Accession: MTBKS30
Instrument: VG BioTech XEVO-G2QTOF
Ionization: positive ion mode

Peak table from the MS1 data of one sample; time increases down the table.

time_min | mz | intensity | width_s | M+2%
0.95 | 185.128 | 3.1e2 | 2 | -
0.95 | 740.166 | 2.9e2 | 2 | -
0.95 | 99.044 | 5.4e2 | 3 | -
0.95 | 194.070 | 4.3e2 | 2 | -
0.95 | 525.164 | 3.6e2 | 1 | -
0.95 | 118.090 | 3.1e2 | 1 | -
0.95 | 354.109 | 3.7e2 | 3 | -
0.95 | 199.061 | 3.2e2 | 1 | -
0.95 | 883.273 | 3.1e2 | 0 | -
0.95 | 225.016 | 8.2e2 | 3 | -
0.95 | 441.104 | 6.6e2 | 2 | -
0.95 | 175.105 | 4.2e2 | 1 | -
0.95 | 158.119 | 4.0e2 | 2 | -
0.95 | 838.126 | 3.9e2 | 3 | -
0.95 | 70.065 | 3.6e2 | 2 | -
0.95 | 505.179 | 3.5e2 | 2 | -
0.95 | 664.127 | 3.0e2 | 1 | -
0.95 | 558.090 | 7.0e2 | 2 | -
0.95 | 189.039 | 7.0e2 | 3 | -
0.95 | 289.090 | 6.5e2 | 2 | -
0.95 | 294.004 | 6.3e2 | 3 | -
0.95 | 124.039 | 4.7e2 | 2 | -
0.95 | 482.110 | 3.6e2 | 2 | -
0.95 | 204.082 | 3.6e2 | 2 | -
0.95 | 326.122 | 3.6e2 | 1 | -
0.95 | 259.077 | 3.2e2 | 1 | -
0.95 | 307.012 | 3.1e2 | 1 | -
0.95 | 233.985 | 3.0e2 | 1 | -
0.95 | 712.197 | 7.5e2 | 2 | -
0.95 | 337.090 | 5.5e2 | 3 | -
0.95 | 276.120 | 4.2e2 | 2 | -
0.95 | 496.024 | 2.9e2 | 1 | -
0.96 | 397.044 | 7.7e2 | 3 | -
0.96 | 175.023 | 6.1e2 | 2 | -
0.96 | 174.039 | 5.2e2 | 3 | -
0.96 | 384.086 | 4.4e2 | 1 | -
0.96 | 231.028 | 4.0e2 | 1 | -
0.96 | 262.038 | 3.3e2 | 1 | -
0.96 | 256.079 | 3.0e2 | 1 | -
0.96 | 739.156 | 7.4e2 | 2 | -
0.96 | 231.097 | 4.5e2 | 2 | -
0.96 | 146.116 | 4.0e2 | 2 | -
0.96 | 307.083 | 3.8e2 | 1 | -
0.96 | 229.156 | 4.0e2 | 2 | -
0.96 | 194.075 | 4.0e2 | 3 | -
0.96 | 572.069 | 3.4e2 | 2 | -
0.96 | 476.172 | 3.4e2 | 1 | -
0.96 | 365.102 | 3.0e2 | 1 | -
0.96 | 410.016 | 5.0e2 | 1 | -
0.96 | 144.100 | 6.5e2 | 1 | -
0.96 | 384.079 | 5.4e2 | 2 | -
0.96 | 324.017 | 4.4e2 | 1 | -
0.96 | 370.584 | 3.4e2 | 2 | -
0.97 | 225.018 | 5.7e2 | 1 | -
0.97 | 650.207 | 4.4e2 | 1 | -
0.97 | 494.007 | 3.9e2 | 2 | -
0.97 | 368.001 | 3.7e2 | 5 | -
0.97 | 101.023 | 3.5e2 | 2 | -
0.97 | 128.071 | 6.2e2 | 2 | -
0.97 | 531.068 | 5.1e2 | 2 | -
0.97 | 441.089 | 4.8e2 | 1 | -
0.97 | 113.023 | 4.2e2 | 1 | -
0.97 | 289.057 | 4.0e2 | 3 | -
0.97 | 241.156 | 3.1e2 | 1 | -
0.97 | 368.005 | 5.6e2 | 3 | -
0.97 | 348.072 | 5.5e2 | 2 | -
0.97 | 276.996 | 3.4e2 | 2 | -
0.97 | 380.005 | 3.2e2 | 1 | -
0.97 | 306.011 | 6.2e2 | 1 | -
0.97 | 335.071 | 5.4e2 | 2 | -
0.97 | 245.112 | 3.1e2 | 1 | -
0.98 | 324.013 | 5.7e2 | 3 | -
0.98 | 134.045 | 5.6e2 | 1 | -
0.98 | 336.019 | 4.2e2 | 1 | -
0.98 | 181.045 | 3.1e2 | 1 | -
0.98 | 476.170 | 3.0e2 | 0 | -
0.98 | 162.022 | 8.2e2 | 3 | -
0.98 | 305.998 | 4.6e2 | 1 | -
0.98 | 147.079 | 3.6e2 | 1 | -
0.98 | 531.057 | 3.5e2 | 1 | -
0.98 | 405.015 | 4.1e2 | 1 | -
0.98 | 233.980 | 3.5e2 | 3 | -
0.98 | 279.051 | 3.5e2 | 1 | -
0.98 | 231.096 | 3.3e2 | 1 | -
0.98 | 837.116 | 3.5e2 | 1 | -
0.98 | 219.103 | 3.2e2 | 0 | -
0.99 | 307.082 | 3.7e2 | 1 | -
0.99 | 256.085 | 3.5e2 | 1 | -
0.99 | 229.979 | 3.3e2 | 1 | -
0.99 | 160.100 | 6.9e2 | 1 | -
0.99 | 322.963 | 6.5e2 | 1 | -
0.99 | 115.039 | 5.8e2 | 1 | -
0.99 | 230.989 | 6.4e2 | 5 | -
0.99 | 346.049 | 5.9e2 | 1 | -
0.99 | 72.081 | 7.7e2 | 3 | -
0.99 | 531.064 | 4.9e2 | 1 | -
0.99 | 306.005 | 3.3e2 | 6 | -
0.99 | 278.979 | 3.1e2 | 1 | -
0.99 | 129.055 | 4.0e2 | 3 | -
0.99 | 837.137 | 3.8e2 | 1 | -
